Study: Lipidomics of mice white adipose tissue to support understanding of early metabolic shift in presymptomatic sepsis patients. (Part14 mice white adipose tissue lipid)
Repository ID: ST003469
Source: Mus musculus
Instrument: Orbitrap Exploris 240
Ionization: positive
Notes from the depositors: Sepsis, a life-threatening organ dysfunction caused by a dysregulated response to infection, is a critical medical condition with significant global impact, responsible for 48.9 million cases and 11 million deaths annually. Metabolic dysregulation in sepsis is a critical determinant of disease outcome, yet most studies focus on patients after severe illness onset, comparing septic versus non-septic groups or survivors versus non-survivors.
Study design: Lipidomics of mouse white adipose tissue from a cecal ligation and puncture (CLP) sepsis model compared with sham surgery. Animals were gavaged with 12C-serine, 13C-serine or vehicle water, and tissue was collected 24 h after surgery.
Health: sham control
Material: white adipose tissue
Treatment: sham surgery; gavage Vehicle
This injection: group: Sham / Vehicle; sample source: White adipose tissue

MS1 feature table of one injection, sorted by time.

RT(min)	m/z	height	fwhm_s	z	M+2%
7.95	609.528	2.2e5	12	-	-
7.96	585.449	9.4e5	14	1	-
7.96	601.422	7.5e5	14	1	-
7.96	789.546	5.9e5	8	-	-
7.96	868.539	3.6e5	12	-	-
7.96	762.504	2.7e5	7	-	-
7.97	580.494	1.9e6	14	-	-
7.97	784.661	4.1e5	9	-	-
8.01	720.554	1.2e6	11	1	-
8.02	760.200	9.1e5	7	-	-
8.02	716.523	5.4e5	7	-	-
8.02	596.223	3.7e5	12	-	-
8.02	389.397	3.4e5	108	-	-
8.05	762.199	4.1e5	6	-	-
8.06	274.274	2.8e5	3	-	-
8.07	519.138	5.1e5	10	-	-
8.07	996.308	4.6e5	3	-	-
8.08	299.062	2.8e6	8	-	-
8.08	372.102	6.1e5	10	-	-
8.08	1220.199	5.5e5	4	1	-
8.09	359.029	3.2e6	8	1	-
8.09	816.214	2.1e6	10	-	-
8.09	924.113	2.1e6	5	-	-
8.09	938.286	2.0e6	10	1	70
8.09	925.114	2.0e6	8	1	49
8.09	285.010	1.5e6	8	-	-
8.09	308.026	1.2e6	7	-	-
8.09	818.212	1.0e6	6	-	-
8.09	445.120	9.9e5	10	-	-
8.09	933.267	9.1e5	10	-	-
8.09	281.051	7.9e5	7	-	-
8.09	227.451	7.4e5	8	-	-
8.09	231.820	7.1e5	7	-	-
8.09	792.590	7.1e5	5	-	-
8.09	1165.136	6.3e5	7	1	-
8.09	297.082	6.0e5	11	-	-
8.10	815.214	2.2e6	10	-	-
8.10	429.089	1.7e6	6	1	-
8.10	906.313	8.5e5	7	-	-
8.10	231.570	7.6e5	8	-	-
8.10	248.059	7.4e5	5	-	-
8.11	925.367	3.1e6	10	1	38
8.11	970.320	2.4e6	8	1	-
8.11	225.043	1.2e6	8	-	-
8.11	227.022	9.3e5	6	-	-
8.11	880.282	7.8e5	5	-	-
8.11	231.564	5.7e5	10	-	-
8.12	203.086	2.9e6	8	-	-
8.12	268.978	2.3e6	8	-	-
8.12	965.297	2.1e6	9	-	-
8.12	817.214	1.7e6	8	-	-
8.12	925.427	1.6e6	10	1	-
8.12	231.071	1.2e6	8	-	-
8.12	231.321	9.2e5	8	-	-
8.12	975.280	7.8e5	8	-	-
8.12	926.078	7.1e5	9	-	-
8.12	300.062	5.8e5	9	-	-
8.12	977.284	5.6e5	5	-	-
8.12	446.120	5.4e5	10	-	-
8.12	415.037	5.1e5	3	-	-
8.13	371.101	1.8e6	10	-	-
8.13	834.224	1.4e6	5	1	42
8.13	833.225	1.4e6	6	-	-
8.13	909.246	1.2e6	5	-	-
8.14	951.282	2.0e6	10	-	-
8.14	653.124	1.5e6	7	-	-
8.14	655.123	7.4e5	5	-	-
8.14	628.195	6.2e5	32	-	-
8.14	892.295	5.4e5	11	-	-
8.15	891.232	3.0e6	9	1	44
8.15	654.125	1.1e6	10	-	-
8.15	1024.341	5.3e5	3	-	-
8.15	744.260	5.0e5	10	-	-
8.16	878.283	1.3e6	9	1	-
8.16	907.314	6.8e5	5	-	-
8.16	389.397	4.7e5	18	-	-
8.18	912.216	6.2e5	6	-	-
8.19	702.211	6.1e5	18	-	-
8.19	910.221	5.0e5	3	-	-
8.20	580.494	1.1e6	8	1	-
8.20	240.096	4.4e5	123	-	-
8.21	585.449	5.2e5	7	-	-
8.21	601.423	3.9e5	5	-	-
8.21	368.425	2.7e5	3	-	-
8.21	283.175	2.5e5	34	-	-
8.22	858.185	3.1e6	8	1	-
8.22	279.232	3.6e5	7	-	-
8.22	396.284	3.3e5	5	-	-
8.22	282.905	2.5e5	50	-	-
8.23	786.592	2.9e6	13	1	-
8.23	873.160	2.8e6	8	1	76
8.23	879.243	5.8e5	6	-	-
8.23	866.246	5.6e5	8	1	74
8.23	747.152	4.2e5	8	1	-
8.23	704.213	3.1e5	12	-	-
8.23	782.569	2.9e5	17	-	-
8.23	274.274	2.9e5	26	-	-
8.23	629.195	2.7e5	122	-	-
8.23	222.113	2.5e5	20	-	-
8.23	373.098	2.4e5	9	-	-
8.24	745.151	6.5e5	5	-	-
8.24	806.567	5.0e5	11	-	-
8.24	596.223	3.1e5	20	-	-
8.25	775.595	1.5e6	9	1	13
8.25	224.128	1.0e6	493	1	-
8.25	809.588	5.3e5	13	-	-
8.25	837.565	4.5e5	8	-	-
8.26	860.185	1.4e6	9	1	22
8.26	857.229	1.3e6	8	1	-
8.26	746.154	5.8e5	6	-	-
8.26	703.213	4.3e5	10	-	-
8.26	818.604	2.9e5	8	1	-
8.26	757.625	2.7e5	6	-	-
8.27	807.570	3.6e5	9	-	-
8.27	878.157	3.4e5	6	1	-
8.27	893.256	2.9e5	5	-	-
8.28	810.601	2.5e6	9	1	14
8.28	1164.137	8.6e5	8	1	-
8.28	738.504	4.5e5	9	1	-
8.28	743.606	2.2e5	6	-	-
8.29	746.570	9.6e5	11	1	-
8.30	1220.199	4.4e5	8	-	-
8.30	1192.168	2.7e5	7	1	95
8.32	1221.200	5.6e5	8	1	68
8.33	741.195	1.2e6	8	1	49
8.33	818.279	6.5e5	12	1	63
8.34	1105.171	6.8e5	8	1	68
8.35	804.265	8.8e5	9	-	-
8.35	805.266	7.6e5	8	1	36
8.35	1161.233	2.4e5	9	1	57
8.36	770.510	5.4e5	9	1	-
8.36	986.222	2.5e5	14	1	73
8.37	1104.170	5.6e5	8	-	-
8.39	910.218	1.8e6	8	1	80
8.40	966.284	4.0e5	6	-	-
8.40	967.286	3.9e5	8	-	-
8.41	968.261	4.0e5	10	1	72
8.45	940.229	2.4e5	9	1	68
8.45	524.504	2.2e5	8	1	-
8.49	836.197	3.1e5	13	1	73
8.50	662.572	3.6e5	8	-	-
8.52	638.270	2.3e6	7	1	36
8.52	656.525	5.2e5	9	1	-
8.54	634.541	3.0e6	7	1	12
8.54	648.557	1.4e6	8	1	10
8.54	589.483	6.5e5	9	1	11
8.54	792.592	4.4e5	15	1	-
8.54	661.480	2.9e5	7	1	23
8.54	677.455	2.2e5	8	1	-
8.55	702.211	3.9e5	7	1	51
8.55	571.473	3.0e5	9	1	-
8.56	796.585	1.1e6	10	1	17
8.57	772.585	7.3e5	11	1	12
8.57	764.520	5.8e5	11	1	-
8.57	814.560	2.8e5	11	1	-
8.61	774.543	1.1e6	12	1	14
8.62	596.169	4.0e5	8	1	40
8.69	279.232	6.2e5	9	1	-
8.74	982.185	9.2e5	8	1	89
8.75	1010.216	8.1e5	9	1	83
8.75	742.575	7.2e5	11	1	-
8.76	954.154	1.9e6	9	1	82
8.76	768.590	1.5e6	11	1	-
8.76	910.218	4.6e5	13	1	-
8.76	996.200	3.9e5	9	1	85
8.76	630.509	2.5e5	9	1	-
8.77	1075.288	3.4e5	9	1	57
8.77	1074.287	3.1e5	9	-	-
8.78	852.232	4.7e5	8	1	58
8.78	875.182	3.0e5	9	1	75
8.79	700.235	2.6e6	15	1	46
8.79	728.266	2.6e5	15	-	-
8.89	711.566	4.2e5	11	-	-
8.91	760.199	3.1e5	10	-	-
8.92	761.201	2.5e5	9	1	33
8.95	795.610	4.8e5	11	1	-
8.97	674.513	3.4e5	9	1	-
8.97	594.509	3.0e5	19	1	-
8.98	794.607	8.9e5	12	-	-
8.98	1148.216	3.7e5	11	-	-
8.98	1136.198	3.0e5	9	-	-
9.00	1132.201	6.6e5	11	1	104
9.00	1146.216	3.4e5	9	-	-
9.02	1160.233	1.7e6	10	1	105
9.02	699.451	3.9e5	8	1	-
9.02	1149.215	2.6e5	9	-	-
9.02	768.491	2.4e5	10	-	-
9.04	1104.171	3.0e6	11	1	108
9.04	615.498	1.6e6	8	1	10
9.04	688.588	1.5e6	8	1	15
9.04	1251.971	9.9e5	6	1	36
9.04	684.557	3.7e5	9	1	-
9.04	597.488	3.7e5	7	1	-
9.04	659.539	3.5e5	9	-	-
9.04	646.541	3.2e5	9	1	-
9.04	1147.217	3.0e5	11	-	-
9.04	678.458	2.4e5	8	1	-
9.05	656.525	1.3e6	9	1	21
9.05	661.481	7.6e5	9	-	-
9.05	798.600	7.5e5	13	1	17
9.05	673.552	3.0e5	9	-	-
9.05	337.274	2.3e5	8	-	-
9.07	762.475	3.1e5	11	-	-
9.07	830.462	2.2e5	9	1	-
9.08	810.601	2.7e6	11	1	15
9.08	746.509	8.6e5	9	1	-
9.08	677.455	4.9e5	9	-	-
9.08	662.484	3.9e5	9	1	-
9.11	1044.203	1.7e6	15	1	93
9.11	928.249	1.5e6	9	1	29
9.11	982.313	9.8e5	10	1	86
9.11	715.251	5.3e5	9	-	-
9.11	968.296	4.3e5	9	1	64
9.12	716.249	4.3e5	7	1	29
9.12	909.227	2.9e5	9	-	-
9.12	801.162	2.6e5	9	-	-
9.12	947.179	2.3e5	8	1	74
9.13	744.590	2.0e6	13	-	-
9.13	891.212	1.5e6	9	1	78
9.13	910.221	4.3e5	11	1	-
9.15	954.281	1.0e6	9	1	75
9.15	714.250	7.8e5	9	-	-
9.15	1100.266	5.0e5	15	-	-
9.15	1102.265	4.5e5	15	1	43
9.15	1072.235	3.5e5	13	1	84
9.15	1049.202	2.9e5	14	1	-
9.17	834.601	3.1e6	11	1	18
9.17	745.593	9.1e5	13	1	-
9.18	912.218	2.5e5	11	1	29
9.19	1101.266	4.9e5	15	-	-
9.22	754.539	3.9e5	9	-	-
9.24	768.553	2.7e5	11	1	-
9.27	756.551	8.9e5	10	1	-
9.29	518.457	8.3e5	9	-	-
9.29	772.526	3.4e5	13	-	-
9.29	734.483	2.3e5	11	-	-
9.29	661.560	2.2e5	9	-	-
9.30	490.426	1.2e6	9	1	8
9.30	473.399	6.2e5	9	1	-
9.30	532.473	4.9e5	9	1	-
9.30	638.484	4.0e5	10	1	-
9.31	546.488	1.3e6	9	1	-
9.31	594.244	9.3e5	8	1	29
9.31	653.454	6.9e5	9	1	13
9.31	674.572	2.9e5	9	1	-
9.32	632.525	2.0e6	11	1	12
9.32	660.557	5.1e5	10	-	-
9.32	519.460	2.9e5	9	1	-
9.32	840.575	2.6e5	10	1	-
9.32	950.248	2.2e5	7	1	78
9.35	221.111	5.3e5	3	-	-
9.35	837.617	2.7e5	20	1	-
9.35	770.605	2.5e5	13	1	-
9.39	657.508	2.7e5	11	-	-
9.40	1194.818	1.0e6	9	1	36
9.41	1215.747	6.7e5	9	1	-
9.43	561.449	6.0e5	11	-	-
9.43	577.423	3.4e5	12	1	17
9.45	556.494	4.6e5	9	1	-
9.47	760.239	3.8e5	13	1	53
9.47	562.453	2.2e5	12	-	-
9.50	834.220	1.3e6	9	1	66
9.50	1163.232	3.7e5	11	1	-
9.51	722.509	2.3e5	10	-	-
9.52	724.587	5.7e5	9	-	-
9.52	468.389	2.7e5	138	-	-
9.52	776.561	2.5e5	14	-	-
9.53	1104.171	1.2e6	10	1	-
9.53	1160.233	5.0e5	11	1	-
9.54	700.528	2.7e6	10	1	15
9.54	757.622	1.1e6	10	-	-
9.54	758.222	2.8e5	14	-	-
9.54	798.542	2.3e5	9	-	-
9.54	853.251	2.3e5	26	1	-
9.55	703.470	1.7e6	7	1	16
9.55	710.572	1.0e6	10	1	-
9.55	1075.289	2.5e5	9	-	-
9.55	725.592	2.3e5	10	-	-
9.56	1162.233	6.6e5	11	-	-
9.56	859.306	5.7e5	9	-	-
9.56	841.209	3.5e5	7	1	-
9.56	878.340	3.1e5	10	1	-
9.57	819.382	5.5e5	9	-	-
9.57	731.541	3.3e5	8	1	-
9.57	798.600	3.0e5	12	1	-
9.57	1109.169	2.9e5	10	-	-
9.57	1133.202	2.7e5	13	-	-
9.59	202.078	2.4e6	10	1	-
9.59	687.496	1.9e6	10	1	16
9.59	782.567	1.4e6	10	1	-
9.59	819.179	7.2e5	9	1	49
9.59	819.199	6.8e5	8	-	-
9.59	864.267	6.7e5	8	-	-
9.59	865.267	6.6e5	7	1	62
9.59	968.295	5.6e5	10	1	73
9.59	844.537	3.9e5	6	-	-
9.59	359.029	3.6e5	8	1	-
9.59	909.236	2.9e5	5	-	-
9.60	874.342	2.1e6	9	1	68
9.60	860.328	1.2e6	8	1	55
9.60	741.195	1.0e6	8	1	60
9.60	892.214	9.4e5	10	1	-
9.60	891.212	8.4e5	10	-	-
9.60	801.161	7.3e5	10	1	64
9.60	203.086	5.0e5	10	-	-
9.60	758.625	4.8e5	11	1	-
9.60	845.291	4.5e5	10	-	-
9.60	839.210	4.2e5	11	1	-
9.60	931.198	4.0e5	5	1	79
9.60	947.179	3.9e5	9	1	98
9.60	1076.287	2.7e5	10	1	-
9.60	350.892	2.2e5	72	-	-
9.61	927.250	3.1e6	10	1	46
9.61	848.310	3.0e6	8	1	27
9.61	982.312	1.5e6	11	1	89
9.61	954.282	1.4e6	8	1	73
9.61	730.538	6.5e5	9	-	-
9.61	299.062	6.0e5	10	1	-
9.61	852.250	4.5e5	45	-	-
9.61	355.070	4.0e5	9	1	-
9.61	986.310	3.9e5	10	1	-
9.61	832.294	2.9e5	8	1	-
9.61	910.225	2.8e5	8	1	-
9.61	752.559	2.2e5	12	-	-
9.63	926.252	3.1e6	11	-	-
9.63	925.216	6.5e5	9	-	-
9.63	620.526	4.6e5	9	1	-
9.63	1047.202	4.5e5	14	-	-
9.63	690.264	2.6e5	11	-	-
9.64	898.184	2.3e6	9	1	19
9.64	985.311	6.6e5	10	-	-
9.64	783.638	3.3e5	12	-	-
9.65	1044.203	7.1e5	14	1	101
9.67	937.306	3.0e5	7	1	62
9.67	936.305	2.8e5	9	-	-
9.67	1057.332	2.5e5	9	1	-
9.68	1000.268	8.4e5	9	1	73
9.68	1102.265	3.0e5	14	-	-
9.68	1028.173	2.6e5	11	-	-
9.69	1029.172	3.0e5	20	1	60
9.72	658.541	5.0e5	9	1	-
9.72	1100.267	2.8e5	13	-	-
9.75	663.496	2.4e5	13	-	-
9.76	632.525	4.9e5	16	1	-
9.77	611.609	2.5e6	9	1	9
9.77	560.501	2.3e6	9	1	9
9.77	597.595	2.7e5	8	-	-
9.78	726.543	5.9e5	16	-	-
9.78	1163.232	4.3e5	10	1	-
9.78	768.554	3.7e5	12	-	-
9.79	610.541	6.5e5	7	1	-
9.79	1108.168	5.9e5	10	1	-
9.79	952.301	2.5e5	7	1	-
9.80	1104.170	1.5e6	10	1	101
9.80	1160.232	6.6e5	9	1	97
9.80	576.475	4.7e5	11	-	-
9.81	1132.201	4.7e5	8	1	109
9.81	637.480	2.6e5	16	1	-
9.81	769.557	2.3e5	12	1	-
9.83	727.547	3.0e5	14	-	-
9.84	794.560	8.2e5	10	-	-
9.84	814.535	3.9e5	8	1	-
9.84	790.559	3.3e5	12	1	-
9.84	810.521	2.5e5	8	-	-
9.86	482.493	2.4e5	10	1	-
9.87	832.582	1.0e6	9	1	17
9.87	808.584	5.6e5	10	1	-
9.88	915.116	1.5e6	10	1	92
9.88	304.300	2.4e5	124	-	-
9.89	901.136	7.3e5	8	-	-
9.89	919.113	4.9e5	8	1	24
9.89	903.140	2.6e5	7	-	-
9.90	950.249	2.7e6	10	1	-
9.90	890.283	2.4e6	8	1	71
9.90	899.139	7.4e5	9	-	-
9.91	936.233	3.1e6	9	1	80
9.91	920.202	6.3e5	6	1	-
9.91	862.252	4.1e5	9	1	86
9.91	908.200	3.1e5	9	1	68
9.91	894.553	2.4e5	11	-	-
9.92	877.160	7.2e5	12	1	87
9.93	952.249	2.0e6	10	1	31
9.93	918.115	7.9e5	8	-	-
9.93	900.135	7.3e5	8	-	-
9.93	902.137	5.1e5	7	-	-
9.93	901.185	2.8e5	7	-	-
9.93	634.540	2.6e5	9	1	-
9.97	1087.250	2.5e5	10	-	-
9.98	836.617	1.9e6	11	1	16
9.98	816.214	4.1e5	10	-	-
10.00	1073.235	5.1e5	10	1	59
10.00	1072.233	4.6e5	9	-	-
10.00	658.541	3.4e5	9	-	-
10.00	1049.204	2.3e5	14	1	-
10.01	624.557	1.4e6	10	1	15
10.01	547.472	1.2e6	10	-	-
10.01	1101.266	7.5e5	10	1	60
10.01	815.214	5.7e5	9	-	-
10.01	817.214	3.8e5	10	1	-
10.01	649.436	3.6e5	10	-	-
